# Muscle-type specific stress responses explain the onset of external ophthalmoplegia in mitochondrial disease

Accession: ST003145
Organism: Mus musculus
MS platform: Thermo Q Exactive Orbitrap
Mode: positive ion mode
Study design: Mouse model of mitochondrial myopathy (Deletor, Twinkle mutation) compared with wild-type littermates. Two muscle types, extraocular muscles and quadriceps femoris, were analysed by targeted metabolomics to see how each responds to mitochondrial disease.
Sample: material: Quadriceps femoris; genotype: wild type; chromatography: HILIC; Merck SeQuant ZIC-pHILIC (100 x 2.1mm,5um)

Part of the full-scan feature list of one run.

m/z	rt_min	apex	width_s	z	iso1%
423.012	6.06	1.5e5	10	-	-
196.984	6.08	1.4e6	14	-	-
244.005	6.08	1.1e6	7	-	-
137.089	6.08	1.1e6	13	-	-
112.051	6.08	1.1e6	9	-	-
160.025	6.08	8.3e5	15	-	-
176.005	6.08	6.4e5	12	-	-
197.078	6.08	6.0e5	10	-	-
222.036	6.08	5.8e5	15	-	-
137.035	6.08	5.1e5	14	-	-
138.030	6.08	3.0e5	14	-	-
147.959	6.08	2.9e5	10	-	-
402.025	6.08	2.3e5	8	-	-
90.091	6.08	2.1e5	9	-	-
463.030	6.08	2.1e5	14	-	-
175.999	6.08	1.7e5	19	-	-
198.185	6.08	1.6e5	8	-	-
200.054	6.10	2.0e6	16	-	-
107.967	6.10	9.8e5	10	-	-
177.000	6.10	6.1e5	15	-	-
380.044	6.10	6.0e5	6	-	-
144.096	6.10	4.7e5	14	-	-
265.987	6.10	3.1e5	9	-	-
70.065	6.10	2.7e5	14	-	-
453.087	6.10	2.4e5	7	-	-
67.029	6.10	2.3e5	16	-	-
148.994	6.10	2.0e5	7	-	-
76.039	6.10	1.5e5	8	-	-
62.982	6.12	2.7e6	7	-	-
239.050	6.14	2.2e5	14	-	-
156.138	6.16	7.0e5	31	-	-
197.981	6.18	2.1e5	10	-	-
250.080	6.20	2.7e5	16	-	-
331.209	6.20	2.4e5	15	-	-
268.140	6.22	1.2e6	10	-	-
273.167	6.22	3.7e5	17	-	-
83.022	6.24	4.6e5	13	-	-
62.037	6.28	1.7e6	15	-	-
132.096	6.28	6.5e5	12	-	-
122.069	6.28	2.8e5	15	-	-
174.998	6.28	1.4e5	8	-	-
334.086	6.28	1.3e5	6	-	-
62.043	6.30	2.2e6	15	-	-
157.142	6.30	1.7e5	13	-	-
176.066	6.34	2.1e6	14	-	-
329.142	6.34	4.7e5	8	-	-
173.129	6.34	4.0e5	9	-	-
132.098	6.35	1.1e6	6	-	-
132.109	6.35	4.8e5	12	-	-
132.061	6.35	2.9e5	10	-	-
160.901	6.35	1.8e5	13	-	-
174.014	6.37	8.6e5	12	-	-
327.090	6.37	3.2e5	10	-	-
58.065	6.39	2.7e6	6	-	-
129.066	6.39	3.0e5	7	-	-
145.049	6.41	9.4e5	6	-	-
397.059	6.41	6.2e5	22	-	-
195.996	6.41	6.1e5	16	-	-
133.099	6.41	5.2e5	12	-	-
120.102	6.41	5.1e5	10	-	-
232.033	6.41	3.6e5	13	-	-
133.108	6.41	3.5e5	9	-	-
241.079	6.41	3.2e5	9	-	-
403.067	6.43	1.6e6	16	-	-
216.058	6.43	1.5e6	19	-	-
490.198	6.43	9.7e5	13	-	-
130.050	6.43	8.3e5	10	-	-
56.050	6.43	4.2e5	8	-	-
219.098	6.43	3.7e5	8	-	-
261.127	6.45	1.0e6	17	-	-
204.157	6.45	6.8e5	9	-	-
191.102	6.45	5.5e5	10	-	-
282.030	6.45	3.0e5	14	-	-
204.435	6.47	1.4e6	14	-	-
144.138	6.47	9.5e5	16	-	-
100.112	6.47	9.2e5	7	-	-
408.242	6.47	6.6e5	20	-	-
138.066	6.47	4.2e5	89	-	-
204.149	6.49	1.4e6	12	-	-
169.070	6.49	5.3e5	17	-	-
91.688	6.49	3.1e5	15	-	-
102.091	6.51	1.6e6	9	-	-
100.112	6.53	1.2e6	16	-	-
197.060	6.53	5.9e5	15	-	-
147.003	6.53	4.7e5	17	-	-
203.812	6.55	1.5e6	17	-	-
58.064	6.55	1.4e6	15	-	-
203.890	6.55	8.5e5	13	-	-
266.097	6.55	5.1e5	9	-	-
102.091	6.57	1.4e6	14	-	-
242.079	6.57	8.4e5	16	-	-
85.026	6.57	5.5e5	26	-	-
86.032	6.57	5.1e5	20	-	-
204.105	6.59	2.7e6	22	-	-
204.094	6.59	1.8e6	19	-	-
59.072	6.59	7.0e5	16	-	-
60.080	6.59	4.1e5	22	-	-
204.152	6.61	1.8e6	14	-	-
204.433	6.63	1.2e6	21	-	-
204.355	6.63	8.9e5	15	-	-
